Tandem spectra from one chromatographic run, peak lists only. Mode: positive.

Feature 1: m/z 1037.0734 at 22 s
116.066/100
118.082/73
922.012/51
101.054/19
119.086/14
117.070/12
923.014/11
156.079/10
943.999/9
327.145/9
114.060/8
823.780/8
859.003/8
740.880/6

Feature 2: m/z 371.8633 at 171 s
155.079/100
158.090/100
251.110/80
290.125/74
329.190/70
330.198/48
212.135/43
213.117/41
215.110/40
353.221/39
172.122/38
127.084/38
296.145/38
130.121/37

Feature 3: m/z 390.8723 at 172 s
251.112/100
308.135/83
290.125/79
127.085/74
171.074/70
86.055/63
369.186/60
149.020/56
228.092/46
110.064/42
215.112/42
183.072/39
143.076/38
387.178/38

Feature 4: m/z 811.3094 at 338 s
425.136/100
426.139/27
409.160/14
427.140/9
135.116/6
326.840/6
533.217/5
332.119/5
163.062/5
184.080/5
736.178/5
601.910/5
446.054/5
134.998/5

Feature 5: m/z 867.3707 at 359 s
453.169/100
454.168/26
455.167/12
437.193/7
456.170/4
438.194/3

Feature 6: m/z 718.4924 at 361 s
304.284/100
305.286/24
437.198/15
577.526/12
578.520/12
575.500/11
438.183/9
459.189/8
576.512/7
304.935/7
192.980/7
265.253/7
184.070/7
256.265/7

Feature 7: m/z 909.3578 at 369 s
437.194/100
495.148/33
438.194/30
499.166/16
491.133/11
471.169/9
489.186/9
439.203/8
721.266/6
106.045/6
200.033/5
327.074/5
490.169/5
351.034/5

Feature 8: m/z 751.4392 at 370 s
437.193/100
438.197/36
437.286/12
338.166/8
439.201/6
337.233/6
120.086/5
334.027/5
577.516/5
387.123/5
424.834/5
233.188/5
315.025/5
453.177/5

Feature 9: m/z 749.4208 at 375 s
437.193/100
438.200/20
335.221/17
656.975/12
303.157/11
265.244/11
412.918/11
253.122/11
439.203/11
164.031/11
177.076/10
185.076/10
609.512/10
123.109/10

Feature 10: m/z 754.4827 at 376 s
437.194/100
438.194/44
292.951/13
195.015/12
158.087/11
530.141/11
204.082/10
119.084/10
295.149/10
314.277/10
408.289/10
176.059/9
438.254/9
99.088/9

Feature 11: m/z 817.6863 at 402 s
184.071/100
633.593/10
104.105/10
106.045/10
186.079/10
516.251/10
491.070/9
514.306/9
159.929/9
681.217/9
313.073/9
341.296/9
686.103/9
189.070/9

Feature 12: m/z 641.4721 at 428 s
343.221/100
344.222/27
345.244/11
161.131/8
349.178/8
341.198/7
339.193/6
213.099/6
344.278/5
118.917/5
338.007/5
374.240/5
278.189/5
345.196/5

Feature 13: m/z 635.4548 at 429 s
355.214/100
337.203/49
339.188/36
335.221/19
356.219/19
343.222/16
373.225/13
316.880/9
357.222/9
326.032/9
343.271/9
261.103/9
351.186/8
485.133/8

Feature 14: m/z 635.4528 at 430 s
355.215/100
337.205/86
339.192/42
635.445/38
340.198/21
319.195/20
373.217/20
338.200/20
356.218/18
355.304/17
357.211/17
261.104/15
336.223/15
337.042/15

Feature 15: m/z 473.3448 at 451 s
473.342/100
471.422/11
133.083/10
259.086/10
123.111/9
244.204/9
275.223/9
349.271/8
247.201/8
364.983/8
341.206/8
295.194/7
214.937/7
351.179/7

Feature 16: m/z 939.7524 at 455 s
639.488/100
640.490/43
345.237/17
341.205/16
641.493/11
357.229/7
339.221/3

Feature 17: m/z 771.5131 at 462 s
195.001/100
184.071/53
343.223/22
771.513/20
472.241/18
471.235/18
769.529/16
123.114/16
469.339/15
603.524/15
715.476/15
166.161/15
225.252/14
579.536/14

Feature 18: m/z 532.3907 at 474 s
532.389/100
133.100/21
308.294/18
187.105/16
147.112/14
211.081/14
213.009/14
239.105/14
181.122/14
455.202/14
473.297/13
184.064/13
344.196/13
311.268/13

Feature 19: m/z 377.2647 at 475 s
182.084/100
123.111/68
159.113/67
86.090/66
319.198/64
215.048/61
115.083/57
157.019/57
115.049/56
195.095/55
213.076/50
259.211/49
203.134/47
104.087/46

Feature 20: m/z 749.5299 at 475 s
577.516/100
578.523/68
184.070/62
313.279/21
604.535/18
239.237/17
109.105/16
605.544/16
204.089/15
606.557/15
747.388/15
140.064/14
127.156/14
281.247/13

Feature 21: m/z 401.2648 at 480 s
399.307/100
121.069/16
119.084/13
136.925/13
296.291/12
159.136/12
121.099/12
195.112/12
399.395/12
344.229/11
398.778/11
264.272/11
352.226/11
120.060/10

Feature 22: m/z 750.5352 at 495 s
578.525/100
577.519/97
184.070/58
109.096/25
313.271/25
368.348/18
563.503/17
86.090/17
179.979/16
111.113/15
314.272/14
138.055/13
265.255/12
323.253/12

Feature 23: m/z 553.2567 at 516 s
553.255/100
419.184/14
119.082/7
420.185/7
91.055/6
497.270/6
84.077/5
183.102/5
140.062/5
265.269/5
364.179/5
513.410/5
283.275/4
315.148/4

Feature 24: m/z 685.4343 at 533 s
685.438/100
184.071/43
547.472/21
124.996/16
496.287/16
335.227/16
174.152/15
219.075/15
221.130/15
138.058/14
683.474/14
155.090/14
249.149/13
665.457/13

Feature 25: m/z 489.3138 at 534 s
489.314/100
487.332/7
192.065/7
155.102/7
486.287/7
107.079/6
151.110/6
177.148/6
410.297/6
175.073/6
408.279/6
149.128/5
486.409/5
473.250/5

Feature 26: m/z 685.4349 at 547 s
685.437/100
327.226/49
184.071/46
401.323/26
608.387/22
131.976/17
549.483/17
119.078/16
491.441/16
554.331/16
558.419/15
104.106/15
328.229/15
133.081/14

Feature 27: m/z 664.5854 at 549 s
381.296/100
495.269/40
661.406/32
607.388/28
255.239/17
369.322/17
662.469/17
449.284/16
163.146/16
168.039/16
502.497/16
265.304/15
350.208/15
386.318/15

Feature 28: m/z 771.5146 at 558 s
195.001/100
184.071/61
771.514/17
577.520/12
603.540/12
124.993/10
146.981/9
579.529/8
617.499/8
599.497/8
185.079/8
633.584/7
196.001/7
578.524/6

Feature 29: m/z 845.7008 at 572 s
184.070/100
661.606/30
185.072/14
186.073/11
662.611/11
845.696/9
644.631/9
577.515/9
660.622/7
140.066/7
549.576/7
87.041/7
142.130/7
263.072/7

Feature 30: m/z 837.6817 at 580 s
837.680/100
778.607/83
776.591/70
654.620/68
779.607/39
777.591/38
780.585/38
652.601/31
146.978/30
655.614/28
86.090/28
184.072/25
443.212/24
657.591/23

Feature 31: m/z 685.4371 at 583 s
685.436/100
184.071/18
683.403/16
407.294/14
562.423/13
253.068/12
291.218/12
123.111/11
187.108/11
537.356/11
682.412/11
203.177/10
120.093/10
150.056/10

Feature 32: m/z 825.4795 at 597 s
305.979/100
184.070/85
825.480/55
306.985/32
303.995/19
643.577/16
647.572/15
737.484/15
104.104/15
306.042/15
307.081/13
640.611/13
113.939/13
685.562/13

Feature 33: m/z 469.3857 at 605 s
469.387/100
121.058/10
308.748/8
127.044/8
161.058/8
362.326/7
467.419/7
449.377/7
446.356/7
467.378/7
288.099/6
165.091/6
253.185/6
133.084/6

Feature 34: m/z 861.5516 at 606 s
471.240/100
415.174/74
527.301/72
528.305/36
563.224/34
581.234/33
416.176/30
637.300/21
675.357/21
529.308/20
472.239/20
731.413/20
859.554/16
725.548/16

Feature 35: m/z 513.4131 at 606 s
513.408/100
417.341/14
283.268/13
414.313/13
387.088/13
205.165/12
331.949/12
90.054/12
95.044/12
407.383/12
102.084/11
411.167/11
251.158/11
381.807/11

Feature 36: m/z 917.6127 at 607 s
527.304/100
415.172/100
471.238/81
528.302/57
581.234/52
619.287/45
472.242/40
184.070/39
693.362/34
284.004/32
416.171/29
731.408/28
109.100/27
259.167/24

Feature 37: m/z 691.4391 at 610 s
691.440/100
251.089/98
688.473/35
689.480/30
184.071/29
205.080/25
325.165/25
239.235/24
269.100/24
551.502/24
308.144/19
549.481/17
252.101/17
552.502/17

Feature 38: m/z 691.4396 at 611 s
691.440/100
251.090/40
269.100/34
688.476/23
631.421/21
184.071/20
689.480/14
252.091/10
632.431/9
325.160/9
86.092/8
186.114/8
206.088/7
459.268/7

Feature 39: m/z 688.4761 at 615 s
688.473/100
251.087/79
269.101/42
685.430/23
308.151/22
628.453/19
519.290/16
325.163/15
686.460/15
177.091/14
233.080/13
311.108/12
205.082/12
551.515/10

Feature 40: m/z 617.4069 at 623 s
101.066/100
615.577/24
102.069/22
615.476/18
339.191/17
166.084/12
236.142/12
244.123/12
614.592/12
524.226/11
187.086/11
194.125/11
617.399/11
614.331/10

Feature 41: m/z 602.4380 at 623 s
602.439/100
225.073/94
207.062/42
490.311/39
179.070/34
124.082/24
281.135/19
600.418/17
433.259/16
282.138/15
493.272/15
434.264/15
360.214/14
337.197/13

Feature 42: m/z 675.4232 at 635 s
675.423/100
119.079/16
137.085/5
313.274/5
199.112/5
655.463/5
121.084/5
673.511/5
572.620/4
129.051/4
334.187/4
617.361/4
110.066/4
82.067/4

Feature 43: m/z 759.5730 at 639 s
184.071/100
759.570/39
575.505/20
511.390/13
146.982/13
551.510/12
110.066/12
661.656/11
195.004/11
757.540/11
101.067/10
205.148/10
208.146/10
265.248/10

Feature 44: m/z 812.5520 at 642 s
184.071/100
146.975/23
216.926/16
721.368/15
810.603/15
175.124/13
203.132/13
218.928/12
269.198/11
748.495/11
745.571/11
752.589/11
151.093/10
620.421/10

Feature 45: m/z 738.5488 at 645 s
738.546/100
184.070/68
120.963/24
164.005/22
577.519/18
615.496/15
231.192/14
599.505/13
73.929/13
120.988/12
87.039/12
101.069/12
440.304/12
735.542/12

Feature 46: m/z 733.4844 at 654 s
733.484/100
184.071/65
279.087/40
674.473/28
591.537/17
297.096/16
398.278/12
107.083/12
354.160/12
425.264/12
495.357/12
621.375/12
730.517/12
317.152/11

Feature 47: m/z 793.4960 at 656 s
793.492/100
198.975/32
184.071/28
722.558/26
726.550/26
185.072/25
216.986/24
605.549/22
725.554/20
666.470/19
107.083/18
192.009/17
790.615/16
86.085/15

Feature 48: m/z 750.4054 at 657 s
709.380/100
711.380/58
710.381/34
747.517/17
712.388/17
688.504/14
184.079/13
633.571/13
253.069/12
185.071/11
430.280/11
688.354/10
293.091/10
577.514/9

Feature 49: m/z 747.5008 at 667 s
709.379/100
710.385/46
747.501/31
711.383/16
744.534/7
251.090/6
745.542/5
184.068/4
109.096/3
252.092/3
233.082/3
603.525/3
710.501/3
693.342/3

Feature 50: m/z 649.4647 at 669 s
647.454/100
649.465/74
535.330/21
213.073/20
537.341/19
536.328/18
264.262/16
214.075/14
262.254/10
441.294/10
181.045/9
526.497/9
589.462/9
147.113/9

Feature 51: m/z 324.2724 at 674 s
324.272/100
99.011/30
112.018/29
98.007/12
196.118/10
185.981/10
222.134/9
114.016/9
126.032/9
199.084/8
266.193/8
167.129/7
213.111/7
240.109/7

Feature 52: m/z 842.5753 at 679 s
842.571/100
184.070/42
346.170/33
87.037/23
170.904/23
840.503/23
187.130/19
283.145/19
203.127/19
101.067/18
364.173/18
149.125/17
318.175/17
593.460/17

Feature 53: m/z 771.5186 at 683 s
195.001/100
577.519/22
239.241/10
225.075/10
771.518/9
196.004/9
132.106/9
604.464/8
176.986/8
769.563/8
432.957/8
596.641/8
188.025/8
298.009/8

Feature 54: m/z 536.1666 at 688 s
299.059/100
281.048/54
416.038/40
300.060/33
282.282/32
262.249/29
149.045/27
415.041/26
301.061/23
167.055/23
147.062/19
504.107/19
534.498/19
223.064/18

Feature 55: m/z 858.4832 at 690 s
427.249/100
119.082/65
428.256/52
413.218/26
429.251/21
573.315/20
135.076/18
574.319/14
361.163/13
539.291/13
197.109/13
189.063/13
280.086/12
178.126/12

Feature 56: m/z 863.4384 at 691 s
863.438/100
119.082/26
429.247/23
428.253/20
427.254/13
253.122/10
129.053/8
573.298/8
793.495/7
415.219/6
201.123/5
215.144/5
229.118/5
535.337/5

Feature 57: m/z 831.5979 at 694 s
831.599/100
184.073/32
828.550/20
309.087/20
776.529/18
166.112/15
249.190/14
117.063/14
101.073/13
191.060/13
257.100/13
762.507/13
185.071/12
463.232/12

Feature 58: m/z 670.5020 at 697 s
670.500/100
558.369/31
629.369/12
215.030/10
331.937/9
349.173/9
311.288/9
454.091/9
239.093/9
446.255/9
276.119/8
281.954/8
199.063/8
347.248/8

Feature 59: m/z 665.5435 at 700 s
276.121/100
204.136/43
662.652/26
174.124/23
176.117/20
190.031/20
523.522/17
558.373/17
269.244/17
661.625/16
115.077/15
147.111/15
464.392/15
622.503/15

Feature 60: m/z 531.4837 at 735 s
531.484/100
528.539/23
449.165/19
335.016/18
275.107/18
104.016/18
149.069/17
461.163/15
121.095/15
529.382/15
226.942/14
107.067/14
245.068/14
399.004/14

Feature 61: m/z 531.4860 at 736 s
531.484/100
529.578/16
162.119/16
189.026/15
176.069/14
256.950/14
87.080/13
493.434/13
371.893/13
267.033/13
226.941/12
391.236/12
111.059/12
277.029/12

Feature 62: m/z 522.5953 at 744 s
522.601/100
147.011/24
56.960/18
80.942/17
47.912/17
97.097/17
272.890/17
266.281/17
198.862/16
161.091/15
252.961/15
176.057/14
489.909/14
90.056/14

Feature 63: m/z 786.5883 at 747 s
297.093/100
279.084/79
786.591/52
184.074/47
353.154/39
298.098/26
207.991/25
306.951/21
177.110/19
248.143/18
354.163/18
465.289/18
193.157/18
208.097/18

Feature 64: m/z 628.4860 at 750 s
560.502/100
561.507/44
562.497/17
226.941/8
563.514/8
559.762/8
205.108/7
104.003/7
208.125/7
216.919/7
540.480/6
387.756/6
205.077/6
392.220/6

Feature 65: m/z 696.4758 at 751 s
560.501/100
561.502/60
298.976/11
694.627/10
693.616/9
270.998/9
150.980/8
175.140/7
427.168/7
178.120/7
298.018/7
384.050/7
252.107/7
569.464/7

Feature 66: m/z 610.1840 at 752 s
355.070/100
239.094/38
285.011/37
418.990/36
357.067/33
149.043/31
400.984/26
221.081/23
299.065/22
415.035/22
356.071/22
419.994/17
147.061/17
281.050/16

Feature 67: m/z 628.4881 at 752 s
560.502/100
561.507/33
562.506/16
133.083/8
367.181/6
400.089/5
109.098/5
162.051/5
560.266/5
626.526/4
265.195/4
298.973/4
522.853/4
472.160/4

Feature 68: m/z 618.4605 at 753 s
560.498/100
616.589/29
615.585/18
562.508/17
561.511/16
120.979/13
82.939/12
347.983/11
357.071/11
323.175/10
405.220/10
177.114/9
277.961/9
518.464/9

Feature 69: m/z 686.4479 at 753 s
560.502/100
561.508/28
147.052/13
233.170/12
191.181/11
577.406/11
233.037/10
652.566/10
265.254/10
182.998/9
101.057/9
562.519/8
368.330/8
239.060/8

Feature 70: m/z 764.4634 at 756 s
158.960/100
226.949/46
184.068/42
577.520/36
90.973/27
625.506/23
147.093/23
761.611/22
578.532/21
560.488/20
762.521/18
101.066/17
265.191/17
327.267/16

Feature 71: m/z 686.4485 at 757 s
560.500/100
561.503/23
686.443/14
226.947/14
117.052/14
561.283/12
614.262/12
128.052/11
173.125/11
87.971/11
177.113/10
614.494/10
176.059/9
324.920/9

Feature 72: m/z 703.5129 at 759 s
703.512/100
184.071/94
591.383/24
560.505/16
253.069/14
176.062/14
107.079/11
289.146/11
639.493/11
424.097/11
55.949/10
136.084/10
266.293/10
336.933/10

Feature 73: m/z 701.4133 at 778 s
184.071/100
563.512/32
701.417/19
185.077/19
262.171/14
199.202/14
598.313/14
325.183/14
233.219/14
328.141/13
86.090/13
253.065/13
465.006/13
335.144/12

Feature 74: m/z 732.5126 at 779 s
687.447/100
688.452/49
607.385/32
663.448/28
184.072/23
495.271/19
689.448/19
664.469/19
686.436/18
699.999/17
591.537/16
312.027/16
675.597/15
687.673/15

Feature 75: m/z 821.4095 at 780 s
685.436/100
686.438/41
162.100/30
161.106/18
158.154/18
157.094/16
534.330/12
154.093/12
156.995/12
587.528/12
618.527/12
193.976/11
333.294/11
160.128/10

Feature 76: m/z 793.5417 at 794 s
184.071/100
725.565/51
666.471/46
130.093/26
158.964/20
198.970/20
185.071/19
604.530/18
151.147/17
95.082/15
109.094/15
83.079/15
224.861/14
606.567/14

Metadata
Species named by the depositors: Homo sapiens
Mass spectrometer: maXis
Preparation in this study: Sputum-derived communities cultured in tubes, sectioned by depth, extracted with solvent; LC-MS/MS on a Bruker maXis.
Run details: material: sputum culture section; treatment: untreated
Project: 3D WinCF Tubes
Accession: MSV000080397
